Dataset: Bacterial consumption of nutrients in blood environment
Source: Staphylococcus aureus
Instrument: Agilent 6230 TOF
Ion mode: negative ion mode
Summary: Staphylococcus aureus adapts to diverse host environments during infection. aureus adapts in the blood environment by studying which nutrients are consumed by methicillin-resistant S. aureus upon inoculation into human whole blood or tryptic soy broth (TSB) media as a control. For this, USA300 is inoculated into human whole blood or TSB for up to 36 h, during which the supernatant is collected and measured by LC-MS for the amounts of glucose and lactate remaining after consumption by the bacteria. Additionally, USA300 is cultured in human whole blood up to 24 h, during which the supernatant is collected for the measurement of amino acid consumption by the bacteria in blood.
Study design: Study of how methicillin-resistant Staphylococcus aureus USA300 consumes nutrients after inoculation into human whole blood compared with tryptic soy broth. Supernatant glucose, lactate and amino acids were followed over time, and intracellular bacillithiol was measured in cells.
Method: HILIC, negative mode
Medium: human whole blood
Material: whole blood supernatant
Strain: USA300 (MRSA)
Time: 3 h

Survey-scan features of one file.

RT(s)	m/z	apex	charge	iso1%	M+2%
64	222.763	1.1e5	-	-	-
64	258.096	7.3e4	-	-	-
64	409.153	6.9e4	-	-	-
64	365.209	6.2e4	-	-	-
64	288.106	5.4e4	-	-	-
64	217.028	5.1e4	-	-	-
64	220.768	4.7e4	-	-	-
64	171.063	4.3e4	-	-	-
64	338.025	4.2e4	-	-	-
65	165.048	2.2e5	-	-	-
65	224.761	7.9e4	-	-	-
65	131.031	4.8e4	-	-	-
66	224.939	4.4e5	1	6	-
66	186.941	2.7e5	-	-	-
66	395.045	2.2e5	-	-	-
66	397.044	2.1e5	-	-	-
66	242.950	1.6e5	-	-	-
66	131.069	1.6e5	-	-	-
66	167.047	1.5e5	-	-	-
66	168.015	9.5e4	-	-	-
66	163.033	6.8e4	-	-	-
67	145.012	7.4e6	1	6	-
67	101.023	5.0e5	-	-	-
67	315.118	4.9e5	1	18	-
67	184.944	3.0e5	-	-	-
67	153.026	1.1e5	-	-	-
67	313.018	1.0e5	1	19	-
67	332.994	9.5e4	-	-	-
67	176.818	9.1e4	-	-	-
67	216.048	8.4e4	-	-	-
67	507.224	7.8e4	1	38	-
67	457.199	6.2e4	1	28	-
67	198.944	5.8e4	-	-	-
67	196.944	5.6e4	-	-	-
67	99.008	5.1e4	-	-	-
68	181.048	9.1e4	-	-	-
68	238.084	5.6e4	-	-	-
68	139.013	3.9e4	-	-	-
70	147.028	3.8e5	-	-	-
70	405.027	1.5e5	-	-	-
70	115.001	1.2e5	-	-	-
70	111.007	1.1e5	-	-	-
70	180.813	7.6e4	-	-	-
70	347.145	7.3e4	-	-	-
70	326.185	7.2e4	-	-	-
70	359.030	6.7e4	-	-	-
70	170.947	4.3e4	-	-	-
70	1066.015	3.9e4	1	28	-
71	133.013	1.7e6	1	5	-
71	178.815	1.5e5	-	-	-
71	243.967	9.3e4	-	-	-
71	266.738	7.4e4	-	-	-
71	268.737	7.2e4	-	-	-
71	259.007	5.2e4	-	-	-
71	291.037	4.5e4	-	-	-
71	221.021	4.1e4	-	-	-
72	87.008	1.3e6	1	4	-
72	117.019	9.5e5	1	5	-
72	103.003	5.5e5	1	4	-
72	59.014	1.3e5	-	-	-
72	249.019	1.1e5	-	-	-
72	214.026	9.0e4	-	-	-
72	152.993	7.2e4	-	-	-
72	73.029	7.1e4	-	-	-
72	178.048	6.5e4	-	-	-
72	195.049	6.2e4	-	-	-
72	219.016	5.9e4	-	-	-
72	153.024	4.4e4	-	-	-
73	140.994	2.5e6	1	4	34
73	105.018	1.9e6	1	4	1
73	321.045	4.4e5	-	-	-
73	211.041	2.4e5	-	-	-
73	351.056	8.5e4	-	-	-
73	331.042	8.1e4	-	-	-
73	401.072	6.9e4	-	-	-
73	325.044	5.3e4	-	-	-
74	309.045	2.3e5	1	13	-
74	161.044	1.5e5	1	8	-
74	225.059	5.0e4	-	-	-
75	191.018	9.2e6	1	7	2
75	241.010	1.0e5	-	-	-
75	289.034	6.4e4	-	-	-
75	201.054	4.4e4	-	-	-
76	416.130	1.8e5	-	-	-
76	185.041	7.0e4	-	-	-
76	448.305	4.6e4	-	-	-
77	187.040	7.5e6	1	7	2
77	89.023	6.6e6	1	4	-
77	124.999	5.2e6	1	4	35
77	186.044	1.9e6	-	-	-
77	149.008	4.3e5	1	6	-
77	179.054	3.8e5	-	-	-
77	177.038	1.9e5	-	-	-
77	207.046	1.7e5	-	-	-
77	1108.043	5.7e4	1	31	-
77	183.038	4.3e4	-	-	-
78	119.034	3.8e5	1	6	-
78	155.010	1.7e5	1	6	29
78	213.001	1.5e5	-	-	-
78	228.989	1.1e5	-	-	-
